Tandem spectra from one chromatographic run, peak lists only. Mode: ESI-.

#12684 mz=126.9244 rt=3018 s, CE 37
126.9050 : 100
127.0493 : 1

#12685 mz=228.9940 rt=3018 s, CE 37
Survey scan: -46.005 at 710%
52.0049 : 100
54.3086 : 86
149.4034 : 82
196.6685 : 92

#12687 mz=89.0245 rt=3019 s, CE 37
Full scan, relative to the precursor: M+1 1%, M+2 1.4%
52.0563 : 5
60.3853 : 4
72.3389 : 9
89.0246 : 100

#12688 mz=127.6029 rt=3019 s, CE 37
126.9052 : 100
128.0356 : 4

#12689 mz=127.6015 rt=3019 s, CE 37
126.9052 : 100
128.0354 : 4

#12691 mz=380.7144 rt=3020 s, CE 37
126.9051 : 100
380.7148 : 12

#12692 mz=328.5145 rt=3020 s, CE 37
126.9051 : 100

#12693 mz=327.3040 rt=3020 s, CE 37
126.9051 : 100

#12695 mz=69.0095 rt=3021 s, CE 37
51.0066 : 8
58.7442 : 6
69.0095 : 100

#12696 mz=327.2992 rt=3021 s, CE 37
50.7136 : 6
53.2467 : 5
55.3149 : 5
57.2415 : 5
59.6426 : 5
66.1667 : 5
72.2286 : 10
81.4591 : 5
94.8812 : 5
126.9052 : 100
196.8927 : 6
267.6471 : 6

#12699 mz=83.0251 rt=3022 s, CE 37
64.0117 : 5
70.4279 : 27
70.4324 : 27
83.0250 : 100

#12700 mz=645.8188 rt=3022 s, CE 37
126.9052 : 100
254.8177 : 13
299.8766 : 11
319.3251 : 3
422.7848 : 3

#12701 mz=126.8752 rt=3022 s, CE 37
126.9051 : 100

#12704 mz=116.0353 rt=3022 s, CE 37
55.0038 : 26
62.8933 : 28
82.8864 : 26
88.0407 : 32
89.0146 : 100
111.9678 : 30
116.0343 : 29

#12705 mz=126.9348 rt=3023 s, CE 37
126.9050 : 100
127.0512 : 1

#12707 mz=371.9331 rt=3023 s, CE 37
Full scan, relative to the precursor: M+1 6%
126.9052 : 100

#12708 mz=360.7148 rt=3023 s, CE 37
58.1034 : 3
70.6881 : 21
70.6923 : 6
72.1753 : 3
89.3620 : 2
104.4506 : 3
126.9051 : 58
129.3194 : 2
188.6451 : 4
360.7148 : 100

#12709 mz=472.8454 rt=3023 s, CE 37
52.5211 : 5
84.1247 : 5
116.7188 : 5
126.9050 : 100
299.8738 : 9

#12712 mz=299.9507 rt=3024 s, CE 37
98.9491 : 7
126.9051 : 100
254.8175 : 5

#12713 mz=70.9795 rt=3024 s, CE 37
54.3210 : 100

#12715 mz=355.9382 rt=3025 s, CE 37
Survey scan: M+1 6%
126.9051 : 100

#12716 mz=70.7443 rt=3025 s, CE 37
56.5266 : 84
57.3562 : 82
58.2669 : 100
62.2369 : 85
63.8017 : 82

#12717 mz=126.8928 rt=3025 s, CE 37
126.9051 : 100
127.0517 : 1

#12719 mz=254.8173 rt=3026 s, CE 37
126.9050 : 100
254.8173 : 12

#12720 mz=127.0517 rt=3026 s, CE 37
126.9051 : 100

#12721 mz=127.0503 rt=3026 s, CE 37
126.9049 : 100

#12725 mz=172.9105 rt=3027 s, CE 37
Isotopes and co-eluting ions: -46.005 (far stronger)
86.1437 : 99
101.8280 : 86
112.8741 : 85
114.3953 : 100

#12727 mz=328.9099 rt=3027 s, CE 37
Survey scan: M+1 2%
126.9051 : 100

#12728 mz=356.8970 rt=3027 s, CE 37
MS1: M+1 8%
126.9051 : 100

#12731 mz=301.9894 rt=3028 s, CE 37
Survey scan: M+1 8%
100.9461 : 5
102.0557 : 4
126.9051 : 100

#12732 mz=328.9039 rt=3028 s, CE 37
126.9051 : 100

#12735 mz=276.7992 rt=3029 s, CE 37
126.9051 : 100
276.7995 : 76

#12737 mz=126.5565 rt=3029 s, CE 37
126.9050 : 100

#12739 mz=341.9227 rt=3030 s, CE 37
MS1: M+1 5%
126.9051 : 100

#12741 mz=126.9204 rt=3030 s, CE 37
126.9050 : 100

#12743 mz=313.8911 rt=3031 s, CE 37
126.9050 : 100

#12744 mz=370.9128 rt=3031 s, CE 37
126.9050 : 100

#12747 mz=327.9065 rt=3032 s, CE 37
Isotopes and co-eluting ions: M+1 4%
126.9051 : 100

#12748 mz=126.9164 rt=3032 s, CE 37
126.9051 : 100
127.0488 : 1

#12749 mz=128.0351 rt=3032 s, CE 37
67.6987 : 8
69.3119 : 8
73.8317 : 7
93.1740 : 8
122.6859 : 7
128.0355 : 100

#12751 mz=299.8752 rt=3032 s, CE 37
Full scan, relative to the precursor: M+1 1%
126.9052 : 100
254.8178 : 5

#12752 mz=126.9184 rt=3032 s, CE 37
126.9050 : 100

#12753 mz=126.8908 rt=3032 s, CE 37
126.9051 : 100
127.0493 : 1

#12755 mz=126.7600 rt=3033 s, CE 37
126.9052 : 100
127.0481 : 1

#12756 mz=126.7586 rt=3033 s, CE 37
126.9052 : 100
127.0491 : 1

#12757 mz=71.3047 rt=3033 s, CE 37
51.5352 : 100
53.2435 : 91
53.5110 : 95
53.9430 : 78
55.6267 : 89
56.6527 : 84
57.6152 : 95
57.9934 : 100
59.3617 : 80
60.1494 : 81
61.8508 : 77
62.4532 : 78
63.1904 : 85
63.9512 : 77
65.9495 : 81
66.7129 : 85
68.1867 : 79
68.8705 : 84

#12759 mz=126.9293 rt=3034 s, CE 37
126.9051 : 100
127.0468 : 1

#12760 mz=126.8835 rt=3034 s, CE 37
126.7571 : 1
126.9052 : 100
127.0482 : 1

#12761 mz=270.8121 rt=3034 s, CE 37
126.9051 : 100

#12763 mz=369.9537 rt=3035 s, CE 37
126.9051 : 100

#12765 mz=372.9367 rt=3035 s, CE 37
126.9051 : 100

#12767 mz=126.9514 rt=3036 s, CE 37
126.9051 : 100

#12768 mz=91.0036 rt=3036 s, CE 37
69.5264 : 100

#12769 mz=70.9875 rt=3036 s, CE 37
50.7402 : 82
51.0441 : 91
52.2003 : 90
53.5209 : 100
54.2145 : 81
56.2944 : 89
57.6219 : 89
58.6336 : 90
59.3108 : 91
59.6530 : 100
59.9783 : 89
60.7421 : 90
62.2663 : 90
63.5016 : 86
63.7356 : 99
63.9667 : 92
65.9502 : 85
66.2575 : 90

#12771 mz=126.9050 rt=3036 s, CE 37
126.9051 : 100

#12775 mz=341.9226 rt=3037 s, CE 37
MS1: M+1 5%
126.9050 : 100

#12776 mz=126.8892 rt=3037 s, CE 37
126.9051 : 100

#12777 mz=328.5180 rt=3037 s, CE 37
126.9050 : 100

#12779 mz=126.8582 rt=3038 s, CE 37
126.9050 : 100

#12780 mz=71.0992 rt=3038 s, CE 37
51.3868 : 69
53.9162 : 63
56.0375 : 74
64.8716 : 65
68.7241 : 100

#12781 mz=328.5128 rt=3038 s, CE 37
126.9049 : 100

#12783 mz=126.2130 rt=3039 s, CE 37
69.0639 : 76
72.3676 : 90
97.7870 : 100

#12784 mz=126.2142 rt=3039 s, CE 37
72.3670 : 7
126.2148 : 100

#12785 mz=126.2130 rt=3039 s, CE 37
55.8917 : 29
68.7072 : 24
81.9989 : 27
126.2156 : 100

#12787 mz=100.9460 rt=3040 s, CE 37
84.9513 : 3
100.9462 : 100

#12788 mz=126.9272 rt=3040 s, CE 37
126.9051 : 100

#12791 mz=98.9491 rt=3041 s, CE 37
82.9541 : 4
98.9490 : 100

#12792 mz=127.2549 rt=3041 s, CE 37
126.9050 : 100
127.0485 : 1

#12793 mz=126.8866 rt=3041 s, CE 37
126.9051 : 100
127.0494 : 1

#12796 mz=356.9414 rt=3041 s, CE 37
126.9051 : 100

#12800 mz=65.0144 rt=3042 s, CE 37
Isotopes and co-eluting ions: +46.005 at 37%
62.4315 : 1
65.0145 : 100

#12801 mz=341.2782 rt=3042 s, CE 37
51.1033 : 4
54.0424 : 3
110.8212 : 3
126.9052 : 100
171.7000 : 5
251.6334 : 4

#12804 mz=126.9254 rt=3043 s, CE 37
126.9051 : 100

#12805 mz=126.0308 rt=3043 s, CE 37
73.6116 : 66
74.5945 : 55
90.3149 : 60
108.4887 : 69
126.0308 : 100

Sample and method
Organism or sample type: Mus musculus
Acquired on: Thermo Q Exactive Plus Orbitrap
Preparation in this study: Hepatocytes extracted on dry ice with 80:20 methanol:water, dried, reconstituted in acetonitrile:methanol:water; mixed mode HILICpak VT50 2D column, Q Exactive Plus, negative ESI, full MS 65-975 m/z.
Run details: time: 60 min after glutamine; genotype: GLS2 knockout; treatment: 5 mM glutamine resupply after glutamine-free medium; material: primary hepatocytes; chromatography: Other; HILICpak VT50 2D column (150 mm x 2.0 mm, 5 µm particle size, Shodex, Japan)
Study: GLS2KO vs WT mouse hepatocytes
